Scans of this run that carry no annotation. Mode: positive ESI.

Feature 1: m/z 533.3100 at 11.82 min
329.282 5
403.247 13
417.390 6
433.237 6
445.361 7
457.333 6
459.327 5
471.510 5
473.212 18
475.297 9
487.490 9
496.844 5
497.461 17
498.328 6
514.598 14
515.428 100
516.328 18
524.758 30

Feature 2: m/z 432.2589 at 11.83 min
275.153 7
289.227 6
303.252 7
307.230 5
311.204 5
313.302 8
319.158 7
320.996 8
345.050 8
373.219 17
375.289 12
387.413 6
397.347 29
398.326 6
414.373 6
415.340 100
416.242 74
425.111 5

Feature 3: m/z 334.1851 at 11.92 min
97.108 27
101.120 24
109.118 15
113.129 12
115.099 24
149.055 13
153.192 10
157.076 21
167.134 14
169.092 21
171.131 28
215.142 9
257.166 9
274.231 17
298.219 14
299.191 13
316.168 52
317.159 100

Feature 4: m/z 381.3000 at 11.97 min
123.055 9
137.080 5
179.069 6
193.063 10
197.160 5
209.137 11
223.074 6
251.115 11
267.165 13
281.236 10
293.148 13
307.159 5
319.278 5
321.161 24
323.140 7
335.303 10
345.253 13
363.267 100

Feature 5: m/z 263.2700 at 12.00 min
132.122 100
203.248 2
217.192 3
245.152 23

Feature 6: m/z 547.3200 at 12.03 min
389.313 3
403.498 3
417.340 10
431.300 3
459.261 12
471.286 4
473.116 3
474.980 3
485.441 3
487.387 10
489.214 9
501.495 5
503.303 5
511.482 7
512.235 5
528.574 16
529.468 100
530.349 28

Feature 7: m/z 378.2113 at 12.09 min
96.949 54
99.026 68
101.042 22
109.146 15
111.113 30
113.142 38
115.150 52
137.130 14
141.017 30
155.133 13
157.007 39
231.156 13
248.117 47
318.178 17
319.268 13
343.144 13
360.272 100
361.252 90

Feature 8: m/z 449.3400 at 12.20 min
239.177 4
277.273 5
279.234 5
291.170 6
309.199 4
319.226 9
335.277 11
349.283 8
361.232 15
387.353 5
389.368 19
391.345 10
403.327 10
413.445 11
414.247 4
430.480 5
431.397 100
432.255 16

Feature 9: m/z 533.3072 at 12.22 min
123.132 5
255.228 5
387.402 6
391.318 7
403.207 14
431.403 6
445.307 11
459.254 9
473.141 24
475.291 14
487.468 8
489.326 9
497.471 28
498.416 7
514.736 13
515.463 100
516.387 35
524.889 37

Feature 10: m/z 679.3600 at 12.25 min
351.095 17
419.083 18
433.317 12
461.403 24
465.147 12
479.195 20
549.424 36
551.137 14
565.208 13
575.425 11
591.471 23
605.011 16
619.246 44
621.536 11
635.458 13
643.176 14
661.431 100
662.498 61

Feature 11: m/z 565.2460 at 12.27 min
215.158 4
241.252 4
271.224 10
279.128 5
335.200 17
453.159 6
509.243 100
547.404 3

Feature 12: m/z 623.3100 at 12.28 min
147.117 7
148.120 3
189.164 2
223.052 2
239.047 2
244.997 6
246.001 2
295.108 3
296.112 3
321.028 3
322.033 2
377.091 6
378.095 5
433.153 38
434.157 57
435.159 11
566.249 3
623.316 100

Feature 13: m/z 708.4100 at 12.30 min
436.147 16
521.339 18
532.262 19
535.250 20
546.807 18
577.448 16
578.451 75
618.843 20
619.684 17
620.509 17
621.406 85
623.316 21
634.506 18
648.454 36
650.070 16
673.489 21
690.511 78
691.542 100

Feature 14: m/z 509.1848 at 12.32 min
223.050 12
279.082 9
397.035 5
453.131 100

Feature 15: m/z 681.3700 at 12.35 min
262.273 46
365.221 21
367.163 21
379.275 23
437.184 27
493.340 22
500.494 49
501.488 41
551.337 60
567.352 23
593.309 32
621.402 90
622.383 98
623.366 31
639.541 20
662.773 36
663.577 100
672.229 20

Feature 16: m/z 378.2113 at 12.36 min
85.095 12
97.101 31
99.079 51
101.007 36
109.141 16
111.064 20
113.090 28
115.077 31
123.023 15
141.158 26
155.072 16
157.053 50
248.136 28
290.232 12
318.226 34
343.257 17
360.352 100
361.253 91

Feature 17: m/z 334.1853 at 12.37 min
97.130 25
101.103 25
109.095 12
113.129 23
115.102 13
123.097 23
141.083 10
149.096 10
157.090 16
167.141 19
168.979 30
187.085 11
215.157 12
274.184 10
276.140 11
299.209 23
316.207 67
317.188 100

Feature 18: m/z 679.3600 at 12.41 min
335.236 21
377.323 24
468.403 21
479.373 24
493.390 24
519.731 21
531.316 25
549.418 76
565.396 35
591.497 27
605.124 25
617.573 21
619.479 64
621.404 45
623.539 23
633.573 33
661.504 100
662.517 88

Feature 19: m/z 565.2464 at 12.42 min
104.107 100
133.086 6
159.080 9
184.073 17
193.042 4
213.162 5
215.143 24
223.052 37
241.062 4
243.174 5
271.205 30
279.114 39
335.176 15
377.089 5
397.060 7
453.122 34
509.185 60
565.245 22

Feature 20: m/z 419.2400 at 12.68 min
123.167 8
127.140 15
149.058 6
195.117 6
261.297 6
275.158 17
289.210 8
293.271 20
307.321 7
331.276 13
359.181 23
361.195 12
363.202 28
373.305 10
375.377 8
383.367 14
401.357 100
402.248 36

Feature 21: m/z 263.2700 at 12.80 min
132.118 100
203.106 3
221.077 2
245.157 18

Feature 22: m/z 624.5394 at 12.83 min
133.155 7
177.172 4
221.169 9
239.158 3
273.177 7
283.225 5
309.251 4
327.213 55
423.370 4
466.870 8
467.483 100
494.353 3
564.428 3
565.273 4
566.471 4
589.218 5
606.548 12
607.510 30

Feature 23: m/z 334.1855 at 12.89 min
97.127 29
99.042 12
101.104 25
109.111 21
113.105 11
115.052 29
141.039 15
149.126 18
157.180 21
167.044 12
169.160 43
171.147 27
204.118 10
215.167 18
274.223 12
299.215 23
316.193 52
317.146 100

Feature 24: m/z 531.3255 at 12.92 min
179.035 7
253.208 6
269.198 10
307.272 9
341.214 7
359.290 6
401.198 16
443.231 19
455.312 7
457.319 13
471.332 16
473.299 17
487.167 9
495.429 13
496.337 16
499.394 8
513.318 100
514.364 34

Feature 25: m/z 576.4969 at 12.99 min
279.248 43
446.304 2
516.325 3
518.468 2
523.516 3
540.718 3
541.404 12
557.578 5
558.661 19
559.515 100

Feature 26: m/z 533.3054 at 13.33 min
253.114 6
363.219 7
403.234 22
419.234 7
421.225 8
445.402 13
457.238 7
459.377 6
473.287 35
475.309 17
489.252 6
497.486 15
498.355 10
514.551 12
515.446 100
516.309 31
522.018 6
524.972 49

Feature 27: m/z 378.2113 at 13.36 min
85.068 17
97.032 38
99.016 65
101.064 31
111.045 23
113.121 33
115.068 49
123.062 34
141.132 24
142.154 14
157.064 45
248.190 25
311.245 13
318.069 27
334.184 13
343.150 12
360.255 100
361.266 78

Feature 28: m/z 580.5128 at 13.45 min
133.074 4
177.193 4
184.075 15
221.146 3
265.260 2
273.191 5
283.161 51
423.329 100
561.657 4
562.500 88
563.508 25
580.510 20

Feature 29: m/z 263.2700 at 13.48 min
132.126 100
205.200 2
245.187 19

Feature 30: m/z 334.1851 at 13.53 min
97.079 25
99.110 16
101.124 21
109.108 12
111.092 19
113.119 20
115.099 21
149.163 25
155.126 14
157.185 28
169.116 43
171.143 35
215.148 19
274.158 13
276.180 14
298.365 13
316.317 100
317.184 87

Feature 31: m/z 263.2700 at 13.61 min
132.128 100
245.184 18

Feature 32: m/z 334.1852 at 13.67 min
97.128 25
99.110 15
113.059 29
115.091 23
127.128 7
131.121 8
141.100 13
149.177 8
157.166 20
169.098 24
171.212 25
215.149 14
257.196 8
274.169 29
298.222 9
299.186 36
316.261 77
317.270 100

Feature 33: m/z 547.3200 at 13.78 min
343.244 6
403.341 6
415.360 7
417.182 25
435.295 6
459.292 11
473.015 6
485.398 8
487.362 25
489.385 15
501.468 7
503.449 9
511.389 14
512.452 9
528.690 23
529.463 100
530.350 47
538.395 6

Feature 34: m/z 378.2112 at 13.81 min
95.114 13
97.136 24
99.060 43
101.100 24
111.055 39
113.097 30
115.036 36
123.106 23
141.157 22
157.102 34
231.186 13
248.151 31
318.165 23
319.225 14
343.232 21
359.423 13
360.293 100
361.265 51

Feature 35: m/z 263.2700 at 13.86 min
132.129 100
146.129 2
217.157 2
245.152 18

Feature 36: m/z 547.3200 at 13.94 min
343.056 4
347.243 3
401.085 4
417.290 10
433.071 3
459.336 7
471.373 6
473.275 4
487.292 9
489.385 8
503.198 4
511.340 8
512.329 6
528.486 11
529.400 53
530.291 31
538.382 5
547.326 100

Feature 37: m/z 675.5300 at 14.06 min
184.049 100
185.021 33
186.132 14
338.334 4
487.413 3
545.348 7
587.495 4
601.431 2
615.511 5
617.521 4
657.514 26
658.513 6

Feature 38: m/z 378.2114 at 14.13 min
97.068 64
99.031 59
101.104 18
113.140 41
115.056 41
123.151 39
137.111 11
142.052 13
157.078 36
231.179 10
248.199 29
290.258 11
318.320 23
320.364 9
342.221 20
343.243 12
360.325 100
361.214 78

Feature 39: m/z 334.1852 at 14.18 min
109.096 18
111.141 10
113.133 23
123.143 9
149.136 15
157.118 11
167.128 13
169.089 18
171.112 24
187.167 9
215.194 12
257.240 11
274.309 15
275.100 8
298.174 8
299.302 11
316.331 60
317.200 100

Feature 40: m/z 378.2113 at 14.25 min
96.122 15
97.044 26
99.087 36
101.068 21
113.043 35
115.101 40
123.155 24
141.134 32
142.126 13
155.104 17
157.145 35
231.115 20
248.199 32
318.283 17
341.962 15
343.133 27
360.225 100
361.249 67

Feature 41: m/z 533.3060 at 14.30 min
255.112 8
347.213 7
403.263 23
417.384 8
433.433 10
445.418 12
457.339 8
473.311 28
475.327 21
489.236 8
491.411 7
497.445 17
498.403 15
514.652 16
515.439 100
516.430 40
524.817 57
525.453 12

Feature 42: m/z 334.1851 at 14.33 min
97.123 28
99.110 20
109.083 14
111.114 12
113.126 16
115.022 16
149.143 13
157.096 17
167.076 16
169.105 19
171.044 20
204.127 16
215.164 10
276.269 8
298.328 8
299.208 12
316.199 33
317.218 100

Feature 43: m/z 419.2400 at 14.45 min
123.023 7
127.083 59
148.973 29
261.242 10
275.155 100
289.259 7
293.284 23
321.290 6
331.335 8
359.197 23
361.223 9
363.246 24
373.420 6
375.311 7
383.305 10
400.715 6
401.353 100
402.310 22

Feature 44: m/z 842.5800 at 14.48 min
253.291 40
295.220 44
339.301 44
366.845 43
474.249 40
478.472 39
584.339 37
598.482 47
710.768 44
712.544 46
754.098 49
768.553 49
783.723 100
806.384 62
807.695 94
810.902 44
824.465 95
825.512 75

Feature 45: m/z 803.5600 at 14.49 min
184.073 9
219.174 100
220.177 79
221.180 19

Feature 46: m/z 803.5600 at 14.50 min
184.094 4
203.118 5
204.163 5
219.187 100
220.162 76
221.169 19
561.350 4
562.387 4
617.434 2
673.565 4
729.587 6
730.564 13
743.593 2
784.519 5
785.576 26
786.562 66

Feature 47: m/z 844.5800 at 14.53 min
656.475 17
696.549 11
714.532 41
724.617 36
746.850 21
756.531 15
759.680 19
769.466 11
770.596 16
784.002 29
784.668 27
791.688 11
799.039 18
801.450 13
809.358 13
825.948 25
826.765 100
827.732 14

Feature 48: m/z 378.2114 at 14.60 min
99.040 40
111.090 23
113.074 29
115.053 45
123.120 33
141.186 28
155.179 13
157.155 48
171.179 11
231.089 13
248.180 27
290.260 11
318.093 39
342.253 16
343.270 25
359.402 17
360.346 100
361.255 87

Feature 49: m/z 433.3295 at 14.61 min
85.101 39
127.107 72
141.107 73
149.069 8
275.117 91
289.106 100
293.185 25
307.173 23
321.096 6
322.943 5
373.203 7
375.283 6
389.123 5
397.481 6
398.382 5
415.270 38
416.298 35
433.324 77

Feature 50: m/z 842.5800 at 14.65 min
311.281 49
352.223 49
409.058 41
454.221 58
520.419 44
523.743 57
533.448 52
540.200 69
612.408 49
653.503 54
696.452 45
722.709 100
752.134 42
753.436 46
768.417 47
806.501 43
824.691 44
825.916 78

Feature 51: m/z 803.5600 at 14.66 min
134.093 2
184.073 36
203.143 3
219.174 100
220.177 80
221.180 16
230.930 2
253.148 2
588.685 3
730.472 2

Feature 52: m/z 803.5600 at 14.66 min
184.071 2
203.095 5
204.167 3
219.217 100
220.177 72
221.197 18
561.420 4
562.377 3
673.407 3
729.949 6
730.577 10
784.309 3
784.993 3
785.860 22
786.612 55

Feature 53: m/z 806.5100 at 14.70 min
241.217 6
370.171 42
371.106 3
588.373 100
589.386 12
788.625 3
789.569 2

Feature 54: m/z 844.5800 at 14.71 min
184.043 68
469.964 29
486.297 24
600.043 20
683.260 17
714.337 39
730.759 17
741.354 19
759.271 20
784.426 52
785.482 19
786.570 35
800.226 17
801.105 19
809.551 22
818.078 19
826.589 100
827.499 54

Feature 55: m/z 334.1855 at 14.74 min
97.134 28
99.108 27
101.079 23
109.125 13
113.110 28
115.083 17
123.115 17
141.171 11
149.115 12
157.147 15
167.104 21
169.142 20
171.160 25
215.136 22
274.237 18
299.197 20
316.273 71
317.145 100

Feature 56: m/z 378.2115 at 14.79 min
95.115 14
99.125 55
101.099 21
111.048 22
113.095 27
115.144 46
123.111 42
137.077 13
139.128 13
141.116 24
157.123 28
231.237 14
248.025 41
318.161 22
343.244 16
359.374 15
360.329 92
361.243 100

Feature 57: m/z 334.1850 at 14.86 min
109.032 15
113.096 22
115.140 23
123.070 16
131.113 10
141.181 7
149.123 7
157.207 11
167.165 14
169.157 24
171.085 25
202.203 7
215.216 18
271.161 6
274.279 7
299.276 19
316.340 43
317.230 100

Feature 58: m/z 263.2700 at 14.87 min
132.144 100
146.136 3
217.198 2
245.178 17

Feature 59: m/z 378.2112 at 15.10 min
101.045 19
109.148 12
113.103 44
115.114 32
123.108 30
139.059 9
141.152 18
157.104 44
248.224 20
290.332 9
315.312 9
318.253 14
320.200 13
342.421 8
343.284 19
359.333 9
360.300 100
361.234 45

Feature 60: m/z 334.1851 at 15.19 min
99.074 29
101.137 33
109.128 18
113.097 21
115.126 31
123.162 14
141.154 17
148.991 20
155.193 13
157.131 21
167.159 33
169.151 36
171.142 39
204.123 14
215.137 27
274.099 21
316.275 100
317.207 82

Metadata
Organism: Homo sapiens
Acquired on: LTQ Velos ETD
Method: LC-MS/MS lipidomics, positive mode
Material: blood plasma
Title: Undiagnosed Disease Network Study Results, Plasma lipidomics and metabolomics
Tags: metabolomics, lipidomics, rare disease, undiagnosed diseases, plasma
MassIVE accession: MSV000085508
